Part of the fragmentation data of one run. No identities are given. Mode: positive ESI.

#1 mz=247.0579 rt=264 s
No.,mass/charge,Abundance %
1,247.057,100
2,187.120,60
3,232.034,39
4,214.092,37
5,237.101,37
6,82.027,29
7,189.027,29
8,190.013,28
9,123.116,28
10,139.121,27
11,228.223,26
12,231.152,25
13,188.119,24
14,204.052,24
15,217.009,24
16,195.822,23
17,238.128,23
18,189.008,22

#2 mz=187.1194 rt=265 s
No.,mass/charge,Abundance %
1,187.118,100
2,163.114,31
3,143.112,19
4,124.081,18
5,166.078,18
6,130.084,17
7,164.124,16
8,170.965,15
9,125.097,14
10,151.075,12
11,158.799,12
12,182.129,11
13,140.080,2

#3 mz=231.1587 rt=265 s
No.,mass/charge,Abundance %
1,208.070,100
2,191.084,97
3,165.162,91
4,129.025,87
5,149.134,84
6,188.125,82
7,210.065,75
8,213.146,75
9,140.117,74
10,190.079,74
11,225.046,68
12,173.095,65
13,91.052,60
14,167.104,60
15,207.036,54
16,198.926,40
17,185.173,24
18,217.098,24

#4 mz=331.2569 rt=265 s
No.,mass/charge,Abundance %
1,212.200,100
2,331.259,33
3,213.198,19
4,167.066,18
5,198.181,15
6,285.179,12
7,262.167,12
8,171.098,11
9,127.075,11
10,223.028,11
11,299.205,11
12,215.120,11
13,289.161,11
14,243.062,11
15,109.067,10
16,149.060,10
17,139.079,10
18,249.146,10

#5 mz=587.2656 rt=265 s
No.,mass/charge,Abundance %
1,587.271,100
2,257.109,24
3,585.398,19
4,585.277,16
5,585.361,16
6,287.176,14
7,181.087,13
8,207.065,13
9,104.111,13
10,223.135,13
11,254.195,13
12,363.151,13
13,571.286,13
14,133.094,12
15,180.998,12
16,435.221,12
17,121.071,12
18,129.082,12

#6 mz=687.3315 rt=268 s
No.,mass/charge,Abundance %
1,471.218,100
2,471.205,64
3,283.078,60
4,107.091,52
5,531.347,51
6,145.126,48
7,472.172,48
8,213.113,47
9,175.118,46
10,289.177,45
11,301.107,45
12,279.198,45
13,474.270,45
14,475.327,45
15,451.125,43
16,176.011,43
17,631.152,43
18,684.300,43

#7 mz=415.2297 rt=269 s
No.,mass/charge,Abundance %
1,415.230,100
2,227.127,22
3,245.127,17
4,263.130,17
5,125.095,16
6,171.098,16
7,413.221,15
8,383.200,15
9,397.216,15
10,272.102,12
11,336.169,11
12,397.253,11
13,131.075,11
14,165.090,11
15,413.323,11
16,135.083,11
17,111.075,11
18,189.113,11

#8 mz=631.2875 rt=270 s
No.,mass/charge,Abundance %
1,629.285,100
2,629.316,58
3,471.184,55
4,167.074,47
5,301.092,44
6,175.118,39
7,254.172,37
8,260.110,36
9,239.092,33
10,330.243,33
11,221.073,32
12,177.104,32
13,109.062,31
14,439.197,31
15,366.134,31
16,371.146,30
17,356.150,29
18,203.056,28

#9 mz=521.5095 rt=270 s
No.,mass/charge,Abundance %
1,519.313,100
2,509.988,66
3,283.128,63
4,173.022,51
5,251.121,51
6,325.198,44
7,349.195,44
8,268.159,44
9,209.040,43
10,124.086,42
11,519.253,42
12,410.173,41
13,519.181,41
14,123.040,40
15,303.113,40
16,363.071,40
17,481.775,40
18,301.168,39

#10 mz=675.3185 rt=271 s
No.,mass/charge,Abundance %
1,675.318,100
2,189.097,17
3,343.105,16
4,278.192,16
5,672.337,16
6,155.097,15
7,133.090,14
8,180.141,14
9,349.210,14
10,177.109,14
11,102.062,13
12,139.077,13
13,237.126,13
14,289.089,12
15,163.066,12
16,657.378,12
17,110.105,11
18,237.086,11

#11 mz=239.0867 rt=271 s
No.,mass/charge,Abundance %
1,239.086,100
2,105.034,21
3,199.035,20
4,227.854,20
5,202.129,20
6,113.056,18
7,221.085,18
8,189.083,16
9,218.113,16
10,205.153,16
11,180.178,15
12,121.099,13
13,133.990,12
14,180.134,11
15,195.133,11
16,203.017,10
17,175.107,9
18,123.062,7

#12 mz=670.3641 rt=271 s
No.,mass/charge,Abundance %
1,670.367,100
2,122.085,47
3,124.081,39
4,213.124,39
5,223.102,39
6,202.109,36
7,318.117,36
8,261.138,35
9,173.083,34
10,241.076,33
11,281.161,33
12,486.153,33
13,363.154,32
14,307.106,32
15,338.180,31
16,383.185,31
17,349.199,31
18,78.012,30

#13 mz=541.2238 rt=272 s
No.,mass/charge,Abundance %
1,508.003,100
2,541.226,93
3,498.496,86
4,507.504,81
5,538.337,79
6,247.110,65
7,279.198,62
8,453.967,62
9,210.146,61
10,439.135,60
11,422.136,57
12,539.284,57
13,338.111,56
14,289.157,56
15,521.242,56
16,533.370,55
17,217.139,52
18,369.134,51

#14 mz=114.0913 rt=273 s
No.,mass/charge,Abundance %
1,114.092,100
2,97.063,14

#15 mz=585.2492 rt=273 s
No.,mass/charge,Abundance %
1,585.247,100
2,583.318,22
3,183.104,19
4,345.128,17
5,395.177,17
6,434.245,16
7,170.106,14
8,369.175,14
9,113.024,14
10,504.312,14
11,165.080,14
12,183.136,14
13,373.148,13
14,531.494,13
15,155.108,13
16,565.362,13
17,81.033,13
18,176.074,13

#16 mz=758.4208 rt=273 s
No.,mass/charge,Abundance %
1,758.414,100
2,261.131,84
3,217.109,72
4,389.187,70
5,155.071,66
6,199.095,50
7,477.231,50
8,741.388,48
9,565.269,38
10,433.203,37
11,235.144,35
12,279.198,33
13,277.093,33
14,287.116,33
15,478.274,33
16,501.192,33
17,133.083,32
18,521.305,32

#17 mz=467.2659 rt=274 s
No.,mass/charge,Abundance %
1,467.270,100
2,465.267,61
3,449.269,47
4,356.214,45
5,429.281,44
6,387.201,40
7,343.200,39
8,337.176,37
9,293.214,35
10,157.122,34
11,161.100,34
12,333.249,31
13,171.111,31
14,421.229,30
15,393.205,30
16,161.064,29
17,225.102,29
18,268.165,29

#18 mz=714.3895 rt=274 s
No.,mass/charge,Abundance %
1,219.097,100
2,696.271,77
3,177.128,69
4,547.804,66
5,228.137,64
6,389.175,64
7,457.168,64
8,137.061,62
9,317.168,61
10,353.125,60
11,359.161,59
12,226.249,58
13,552.331,58
14,155.061,57
15,167.065,56
16,662.225,55
17,279.251,54
18,400.906,54

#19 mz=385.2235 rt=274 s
No.,mass/charge,Abundance %
1,385.221,100
2,180.111,73
3,223.100,73
4,217.154,72
5,264.102,70
6,183.096,65
7,304.197,65
8,107.089,62
9,195.138,62
10,277.212,61
11,125.093,59
12,223.141,57
13,198.141,56
14,180.079,55
15,275.157,55
16,297.135,55
17,301.089,55
18,160.104,54

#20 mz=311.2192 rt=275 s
No.,mass/charge,Abundance %
1,311.215,100
2,228.077,60
3,159.082,50
4,281.128,50
5,220.090,49
6,274.193,49
7,177.044,48
8,125.095,47
9,279.148,47
10,309.151,47
11,237.108,46
12,271.005,45
13,273.179,45
14,303.051,44
15,81.072,43
16,173.095,43
17,247.163,42
18,293.208,42

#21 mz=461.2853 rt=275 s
No.,mass/charge,Abundance %
1,270.241,100
2,356.310,65
3,284.217,40
4,278.190,26
5,324.295,26
6,357.314,23
7,459.378,23
8,314.123,22
9,211.098,20
10,427.242,19
11,125.104,19
12,255.137,19
13,175.115,18
14,149.134,16
15,251.180,16
16,355.374,15
17,328.310,15
18,346.178,15

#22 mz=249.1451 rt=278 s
No.,mass/charge,Abundance %
1,249.143,100
2,230.189,63
3,239.123,57
4,210.056,55
5,109.061,54
6,154.058,54
7,247.120,54
8,97.098,53
9,182.188,51
10,192.113,51
11,221.082,49
12,229.111,49
13,189.036,46
14,208.943,46
15,221.115,46
16,231.052,43
17,164.047,42
18,236.089,39

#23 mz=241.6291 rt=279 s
No.,mass/charge,Abundance %
1,217.107,100
2,230.122,98
3,239.129,73
4,232.739,54
5,181.115,52
6,161.057,49
7,203.111,46
8,194.124,44
9,183.147,43
10,89.060,42
11,97.102,42
12,129.034,41
13,142.016,41
14,198.088,40
15,201.127,40
16,125.026,39
17,193.125,39
18,181.020,39

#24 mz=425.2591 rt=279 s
No.,mass/charge,Abundance %
1,425.262,100
2,270.241,68
3,368.267,37
4,200.048,34
5,226.218,30
6,367.252,28
7,367.295,28
8,314.159,22
9,144.077,18
10,422.761,18
11,177.080,18
12,423.229,17
13,149.061,17
14,423.279,17
15,241.093,17
16,123.115,16
17,173.069,16
18,219.068,16

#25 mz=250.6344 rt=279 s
No.,mass/charge,Abundance %
1,192.110,100
2,204.177,92
3,224.119,85
4,165.111,84
5,230.114,81
6,118.000,75
7,177.160,75
8,151.102,74
9,193.120,71
10,221.100,71
11,148.036,68
12,133.097,67
13,209.155,66
14,248.143,65
15,239.128,64
16,211.124,61
17,199.186,59
18,137.091,53

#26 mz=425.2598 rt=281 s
No.,mass/charge,Abundance %
1,425.256,100
2,423.236,63
3,270.241,45
4,271.247,39
5,291.155,34
6,405.228,32
7,324.660,30
8,280.162,29
9,303.258,28
10,267.188,28
11,203.114,27
12,268.191,26
13,95.091,25
14,132.110,25
15,351.178,25
16,318.685,24
17,202.101,24
18,305.179,24

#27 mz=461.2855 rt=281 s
No.,mass/charge,Abundance %
1,226.216,100
2,356.316,62
3,227.216,22
4,459.375,18
5,357.316,17
6,328.248,16
7,270.243,9
8,320.290,8
9,338.303,7
10,236.077,5
11,358.325,5
12,112.085,4
13,329.253,4
14,99.045,4
15,425.255,4
16,330.253,4
17,141.051,4
18,245.134,4

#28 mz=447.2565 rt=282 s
No.,mass/charge,Abundance %
1,133.063,100
2,134.067,42
3,297.132,42
4,259.155,34
5,429.207,30
6,429.238,26
7,130.164,24
8,316.132,23
9,232.187,21
10,236.096,21
11,167.071,20
12,217.136,19
13,361.242,19
14,151.077,19
15,157.110,19
16,341.185,18
17,172.064,18
18,342.188,18

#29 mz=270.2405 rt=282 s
No.,mass/charge,Abundance %
1,103.049,100
2,211.147,99
3,138.045,93
4,133.092,90
5,91.052,88
6,233.094,87
7,254.217,87
8,205.190,86
9,250.969,78
10,135.046,75
11,138.122,75
12,201.124,75
13,256.084,75
14,201.076,72
15,226.210,72
16,247.210,67
17,137.101,65
18,239.135,65

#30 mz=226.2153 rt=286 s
No.,mass/charge,Abundance %
1,226.215,100
2,215.069,50
3,175.073,27
4,140.996,24
5,114.100,23
6,179.077,23
7,212.066,21
8,189.102,21
9,139.091,18
10,127.135,16
11,168.038,16
12,174.093,16
13,207.199,16
14,137.133,15
15,109.104,15
16,113.089,14
17,107.087,13
18,162.004,13

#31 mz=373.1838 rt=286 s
No.,mass/charge,Abundance %
1,373.185,100
2,155.067,49
3,173.080,34
4,371.241,19
5,101.057,19
6,174.084,17
7,242.194,16
8,371.217,15
9,290.182,15
10,111.056,12
11,196.081,12
12,137.100,11
13,371.277,11
14,159.082,11
15,109.100,11
16,330.185,11
17,262.041,10
18,175.104,10

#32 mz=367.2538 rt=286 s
No.,mass/charge,Abundance %
1,367.256,100
2,365.276,23
3,346.262,20
4,123.148,17
5,237.126,17
6,275.137,16
7,328.151,16
8,141.086,15
9,365.332,15
10,239.064,15
11,259.194,15
12,213.028,14
13,161.135,14
14,211.060,14
15,299.170,14
16,349.143,14
17,95.085,14
18,291.246,14

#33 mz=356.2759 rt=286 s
No.,mass/charge,Abundance %
1,226.215,100
2,356.276,21
3,226.253,11
4,185.089,10
5,123.113,9
6,275.180,8
7,319.683,7
8,175.104,6
9,171.121,6
10,135.118,6
11,154.851,6
12,276.170,5
13,333.150,5
14,155.103,5
15,177.083,5
16,303.178,5
17,96.049,5
18,212.075,5

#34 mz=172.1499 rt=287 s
No.,mass/charge,Abundance %
1,172.150,100
2,128.105,49
3,114.092,28
4,142.120,21
5,156.137,15
6,129.108,12
7,143.113,10
8,109.083,8
9,100.075,8
10,140.109,6
11,142.157,6
12,150.113,6
13,154.120,6
14,115.076,6
15,143.127,6
16,161.130,5
17,88.951,5
18,96.119,5

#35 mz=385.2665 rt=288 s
No.,mass/charge,Abundance %
1,226.206,100
2,368.282,52
3,227.134,50
4,383.241,49
5,209.092,44
6,226.228,44
7,324.219,44
8,186.093,43
9,273.194,43
10,227.218,40
11,263.113,39
12,307.199,37
13,207.102,35
14,196.125,34
15,251.123,34
16,240.221,31
17,203.107,29
18,356.254,26

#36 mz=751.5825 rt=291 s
No.,mass/charge,Abundance %
1,240.232,100
2,343.298,77
3,344.300,29
4,365.282,21
5,345.303,21
6,241.238,16
7,533.917,12
8,323.094,11
9,102.063,10
10,291.152,10
11,346.733,10
12,184.794,10
13,362.757,9
14,289.181,9
15,125.095,9
16,245.062,8
17,345.372,8
18,502.274,8

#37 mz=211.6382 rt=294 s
No.,mass/charge,Abundance %
1,200.127,100
2,209.134,56
3,98.972,23
4,200.251,16
5,113.058,14
6,178.130,13
7,191.122,13
8,200.071,13
9,134.945,12
10,149.059,11
11,144.001,10
12,210.106,10
13,153.091,9
14,199.799,9
15,153.127,9
16,203.834,7
17,125.029,7
18,200.212,6

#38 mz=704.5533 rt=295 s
No.,mass/charge,Abundance %
1,365.280,100
2,240.232,26
3,533.394,23
4,367.285,23
5,359.310,21
6,478.192,19
7,289.178,17
8,307.309,17
9,336.830,17
10,543.283,17
11,509.195,16
12,366.279,16
13,129.091,16
14,133.083,16
15,605.368,16
16,242.148,15
17,469.740,15
18,685.414,15

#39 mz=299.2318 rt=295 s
No.,mass/charge,Abundance %
1,198.185,100
2,299.230,90
3,271.241,25
4,230.123,20
5,277.192,18
6,200.194,16
7,275.255,16
8,199.187,16
9,290.145,15
10,109.067,14
11,145.095,14
12,171.173,14
13,167.112,14
14,268.159,13
15,124.117,13
16,247.176,13
17,143.079,13
18,192.110,13

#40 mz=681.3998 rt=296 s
No.,mass/charge,Abundance %
1,681.408,100
2,209.072,17
3,679.339,13
4,240.228,12
5,146.098,10
6,311.077,9
7,369.146,9
8,372.008,9
9,439.177,9
10,618.225,9
11,241.231,9
12,388.008,9
13,512.785,9
14,567.217,9
15,249.112,9
16,662.445,9
17,464.220,8
18,235.077,8

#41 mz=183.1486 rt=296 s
No.,mass/charge,Abundance %
1,156.136,100
2,183.146,68
3,125.991,35
4,136.062,32
5,125.962,31
6,137.057,31
7,173.103,29
8,171.085,28
9,143.081,24
10,166.129,24
11,143.989,23
12,165.085,23
13,107.079,18
14,131.980,18
15,164.996,17
16,140.860,16
17,118.930,15
18,151.995,11

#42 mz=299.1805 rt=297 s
No.,mass/charge,Abundance %
1,299.179,100
2,209.190,25
3,98.105,22
4,174.078,22
5,129.055,22
6,223.052,21
7,155.071,20
8,84.087,20
9,198.189,20
10,199.116,20
11,235.180,19
12,238.125,18
13,95.083,17
14,215.038,17
15,198.184,16
16,240.231,16
17,139.009,16
18,237.191,16

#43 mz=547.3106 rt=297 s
No.,mass/charge,Abundance %
1,341.189,100
2,359.211,51
3,545.248,48
4,99.045,43
5,344.162,42
6,384.807,42
7,277.043,40
8,529.294,40
9,333.173,38
10,454.154,38
11,449.291,37
12,509.357,36
13,274.169,36
14,344.132,36
15,399.224,36
16,229.169,35
17,171.102,34
18,374.216,34

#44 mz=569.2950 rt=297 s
No.,mass/charge,Abundance %
1,569.288,100
2,381.187,56
3,102.065,54
4,567.291,53
5,163.109,41
6,95.052,40
7,567.358,40
8,237.142,38
9,194.094,38
10,401.236,38
11,367.212,37
12,275.055,37
13,551.281,37
14,133.081,36
15,270.243,35
16,463.201,35
17,469.197,35
18,128.843,34

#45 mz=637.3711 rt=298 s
No.,mass/charge,Abundance %
1,637.379,100
2,635.377,69
3,257.145,35
4,315.161,32
5,321.199,32
6,617.311,30
7,499.272,29
8,386.185,28
9,598.890,27
10,602.363,27
11,247.146,26
12,613.716,26
13,177.062,25
14,194.193,25
15,243.139,25
16,305.162,25
17,634.393,25
18,125.055,24

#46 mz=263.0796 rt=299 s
No.,mass/charge,Abundance %
1,263.082,100
2,219.086,22
3,173.148,12
4,111.080,10
5,212.110,10
6,219.121,10
7,162.017,10
8,199.066,9
9,235.084,9
10,251.108,9
11,200.096,9
12,208.076,9
13,261.128,8
14,245.065,7
15,89.028,7
16,203.020,6
17,217.063,6
18,220.093,6

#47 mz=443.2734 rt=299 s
No.,mass/charge,Abundance %
1,443.276,100
2,261.107,61
3,441.364,41
4,320.292,32
5,338.302,30
6,377.113,22
7,425.255,20
8,423.362,20
9,227.119,19
10,306.271,19
11,398.755,18
12,147.046,17
13,339.312,17
14,159.112,17
15,321.297,16
16,157.098,15
17,214.112,15
18,407.171,14

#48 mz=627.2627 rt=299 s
No.,mass/charge,Abundance %
1,627.260,100
2,177.088,25
3,177.120,24
4,625.300,24
5,365.283,23
6,482.277,22
7,136.113,21
8,286.961,20
9,310.132,20
10,344.130,20
11,223.165,20
12,170.090,19
13,213.104,19
14,372.257,19
15,207.088,18
16,343.166,18
17,159.082,18
18,381.173,18

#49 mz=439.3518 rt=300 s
No.,mass/charge,Abundance %
1,114.088,100
2,151.109,35
3,318.282,35
4,313.229,28
5,421.335,27
6,317.249,26
7,281.174,23
8,183.098,22
9,97.064,22
10,99.043,22
11,169.099,22
12,83.047,22
13,127.115,20
14,121.103,20
15,167.050,20
16,391.799,20
17,133.085,20
18,203.170,20

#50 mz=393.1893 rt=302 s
No.,mass/charge,Abundance %
1,313.233,100
2,314.230,32
3,154.932,28
4,207.107,24
5,265.162,22
6,251.161,20
7,125.094,20
8,121.042,19
9,165.089,18
10,91.056,18
11,203.178,18
12,341.257,18
13,137.093,18
14,164.103,17
15,194.833,17
16,226.171,17
17,191.070,17
18,235.085,17

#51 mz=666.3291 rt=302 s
No.,mass/charge,Abundance %
1,649.352,100
2,193.922,95
3,240.231,83
4,420.156,69
5,383.205,65
6,265.097,64
7,398.126,64
8,277.100,62
9,568.547,62
10,552.297,60
11,609.417,60
12,379.297,55
13,119.084,54
14,211.927,53
15,387.267,53
16,114.060,52
17,283.117,52
18,447.236,50

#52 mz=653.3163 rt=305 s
No.,mass/charge,Abundance %
1,341.127,100
2,195.960,65
3,213.963,51
4,382.157,47
5,509.315,34
6,311.939,33
7,359.138,31
8,177.949,30
9,421.089,29
10,190.955,29
11,323.120,28
12,177.975,27
13,439.097,25
14,651.398,25
15,651.297,22
16,215.965,22
17,180.133,21
18,249.152,21

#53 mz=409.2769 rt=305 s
No.,mass/charge,Abundance %
1,171.137,100
2,172.138,18
3,177.111,9
4,314.377,8
5,331.172,7
6,343.143,7
7,109.067,7
8,223.142,6
9,133.088,6
10,176.932,6
11,170.137,6
12,171.085,6
13,338.867,6
14,87.998,6
15,242.201,6
16,95.085,6
17,273.793,6
18,191.100,6

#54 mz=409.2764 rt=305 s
No.,mass/charge,Abundance %
1,171.136,100
2,172.139,39
3,205.121,15
4,182.101,15
5,89.056,14
6,245.161,12
7,163.109,12
8,391.256,12
9,114.089,11
10,201.135,11
11,125.095,10
12,339.233,10
13,124.928,9
14,166.077,9
15,194.176,9
16,343.167,9
17,236.138,9
18,207.136,8

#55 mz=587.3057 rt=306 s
No.,mass/charge,Abundance %
1,383.212,100
2,571.309,65
3,125.102,65
4,569.300,61
5,399.210,56
6,114.094,41
7,413.223,41
8,415.219,40
9,284.188,39
10,209.115,36
11,227.126,34
12,81.070,32
13,453.217,32
14,587.301,31
15,289.153,31
16,187.106,30
17,229.122,30
18,265.188,30

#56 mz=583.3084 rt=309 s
No.,mass/charge,Abundance %
1,583.310,100
2,171.132,47
3,109.103,33
4,527.290,31
5,567.301,28
6,213.110,26
7,167.109,26
8,265.145,26
9,189.136,25
10,139.072,25
11,308.079,25
12,433.276,25
13,351.114,24
14,581.275,24
15,453.209,24
16,453.245,24
17,343.229,23
18,215.000,23

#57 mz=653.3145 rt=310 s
No.,mass/charge,Abundance %
1,341.129,100
2,213.974,83
3,359.137,83
4,177.944,73
5,323.118,63
6,439.085,61
7,195.959,54
8,311.930,47
9,382.168,47
10,293.910,45
11,305.105,44
12,169.197,42
13,360.141,42
14,421.089,37
15,122.021,36
16,491.285,36
17,364.148,35
18,190.954,34

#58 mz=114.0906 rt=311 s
No.,mass/charge,Abundance %
1,114.091,100
2,97.064,9

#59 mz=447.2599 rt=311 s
No.,mass/charge,Abundance %
1,257.173,100
2,213.112,96
3,429.253,63
4,217.144,60
5,273.159,59
6,427.249,52
7,401.204,51
8,93.074,46
9,223.135,46
10,445.229,45
11,167.034,44
12,383.199,44
13,103.886,42
14,262.106,41
15,276.157,41
16,127.113,40
17,246.146,40
18,308.284,40

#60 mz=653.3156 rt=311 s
No.,mass/charge,Abundance %
1,651.398,100
2,341.128,98
3,195.960,96
4,213.967,95
5,509.326,83
6,491.315,83
7,342.139,71
8,293.915,71
9,364.147,70
10,382.155,61
11,190.955,58
12,227.138,57
13,359.134,57
14,421.080,54
15,323.129,52
16,231.987,52
17,445.239,51
18,439.111,50

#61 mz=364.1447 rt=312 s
No.,mass/charge,Abundance %
1,341.120,100
2,320.665,51
3,364.144,48
4,341.160,45
5,139.110,41
6,106.084,41
7,181.126,40
8,232.069,37
9,207.105,36
10,157.083,34
11,207.142,34
12,203.184,33
13,213.083,33
14,328.220,32
15,341.015,32
16,154.925,31
17,183.120,31
18,198.936,31

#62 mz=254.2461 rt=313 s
No.,mass/charge,Abundance %
1,254.250,100
2,213.116,32
3,153.092,29
4,185.083,29
5,155.103,26
6,151.155,22
7,217.130,22
8,167.065,21
9,137.096,20
10,237.154,20
11,195.008,20
12,97.064,18
13,195.175,15
14,189.165,12
15,232.263,12
16,107.087,12
17,131.081,12
18,193.092,10

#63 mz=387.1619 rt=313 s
No.,mass/charge,Abundance %
1,341.131,100
2,359.140,81
3,154.934,71
4,343.121,62
5,342.136,55
6,131.081,45
7,377.144,43
8,137.103,40
9,320.291,38
10,161.132,37
11,190.955,37
12,312.224,36
13,127.109,36
14,99.041,35
15,279.238,35
16,101.097,34
17,172.941,34
18,263.085,33

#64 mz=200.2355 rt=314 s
No.,mass/charge,Abundance %
1,200.236,100
2,163.147,11
3,140.049,11
4,159.139,11
5,141.124,9
6,126.905,9
7,186.186,9
8,181.119,8
9,155.108,8
10,104.000,7

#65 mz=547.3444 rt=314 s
No.,mass/charge,Abundance %
1,171.101,100
2,387.233,96
3,227.124,59
4,231.122,57
5,359.256,56
6,143.104,54
7,491.330,52
8,217.139,46
9,281.138,41
10,189.109,40
11,139.037,38
12,513.379,37
13,545.327,36
14,81.063,35
15,335.280,33
16,373.109,33
17,188.136,32
18,451.476,32

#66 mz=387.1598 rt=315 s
No.,mass/charge,Abundance %
1,331.135,100
2,359.133,67
3,190.951,40
4,364.137,38
5,172.941,36
6,341.132,32
7,323.116,30
8,241.144,27
9,136.085,27
10,204.968,25
11,154.930,24
12,339.129,24
13,145.100,23
14,343.115,23
15,369.222,23
16,127.129,22
17,138.927,21
18,328.141,21

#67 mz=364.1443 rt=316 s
No.,mass/charge,Abundance %
1,359.136,100
2,341.126,77
3,129.034,62
4,136.924,60
5,82.076,57
6,169.125,54
7,199.144,54
8,190.945,51
9,212.145,51
10,225.156,50
11,235.214,50
12,123.120,50
13,139.107,50
14,319.136,50
15,127.111,49
16,251.029,48
17,345.173,47
18,107.091,46

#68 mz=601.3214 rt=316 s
No.,mass/charge,Abundance %
1,413.214,100
2,583.316,86
3,227.126,75
4,584.311,52
5,415.225,26
6,125.095,26
7,189.113,26
8,228.130,26
9,414.208,24
10,416.242,21
11,153.093,20
12,599.276,20
13,187.125,19
14,171.100,18
15,397.217,18
16,175.099,17
17,332.711,17
18,131.118,16

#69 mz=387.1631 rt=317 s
No.,mass/charge,Abundance %
1,341.128,100
2,331.123,93
3,136.920,82
4,359.134,66
5,154.931,60
6,190.949,55
7,160.095,52
8,189.086,44
9,175.014,44
10,231.079,40
11,172.939,39
12,324.127,32
13,382.157,31
14,109.102,27
15,305.103,27
16,364.142,27
17,377.153,26
18,155.926,26

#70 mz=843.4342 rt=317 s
No.,mass/charge,Abundance %
1,311.123,100
2,312.125,16
3,313.120,11
4,695.295,9
5,109.065,9
6,340.138,9
7,459.213,8
8,167.099,8
9,177.170,8
10,312.199,8
11,238.005,8
12,289.153,8
13,317.118,7
14,329.147,7
15,841.309,7
16,553.270,7
17,180.095,7
18,487.240,7

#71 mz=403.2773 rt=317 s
No.,mass/charge,Abundance %
1,270.240,100
2,398.121,24
3,211.925,22
4,136.926,22
5,271.247,22
6,227.219,22
7,403.281,19
8,226.232,18
9,273.211,17
10,378.949,17
11,194.895,16
12,213.142,16
13,234.933,15
14,131.980,15
15,359.132,15
16,153.090,14
17,141.091,14
18,229.943,14

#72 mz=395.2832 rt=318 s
No.,mass/charge,Abundance %
1,395.284,100
2,142.046,25
3,384.179,9
4,292.291,9
5,254.959,9
6,254.229,8
7,281.244,8
8,262.225,8
9,149.133,8
10,175.102,8
11,377.333,8
12,246.139,8
13,91.936,8
14,136.046,8
15,100.052,7
16,104.008,7
17,148.111,7
18,254.235,7

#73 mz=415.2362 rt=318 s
No.,mass/charge,Abundance %
1,335.278,100
2,199.169,57
3,119.084,53
4,212.089,52
5,254.253,51
6,304.180,50
7,229.143,49
8,312.261,47
9,309.161,46
10,97.068,46
11,209.175,46
12,325.165,45
13,367.177,45
14,398.350,44
15,117.090,43
16,287.196,43
17,396.234,43
18,311.223,42

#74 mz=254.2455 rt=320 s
No.,mass/charge,Abundance %
1,254.247,100
2,235.214,32
3,199.029,31
4,177.101,30
5,133.094,27
6,244.082,27
7,127.111,26
8,237.221,26
9,219.147,25
10,169.050,24
11,81.070,23
12,183.152,22
13,113.056,21
14,167.068,20
15,224.226,20
16,107.089,20
17,87.042,18
18,225.099,18

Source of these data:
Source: Homo sapiens
Mass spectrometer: maXis
Preparation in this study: Moist swabs (50% ethanol) extracted in ethanol-water 1:1; reverse phase C18 LC, positive electrospray on a maXis Impact HD QTOF; amitriptyline as internal standard.
Method: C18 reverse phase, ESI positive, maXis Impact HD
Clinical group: healthy
Material: skin swab, thumb
Extract: ethanol-water (1:1)
Data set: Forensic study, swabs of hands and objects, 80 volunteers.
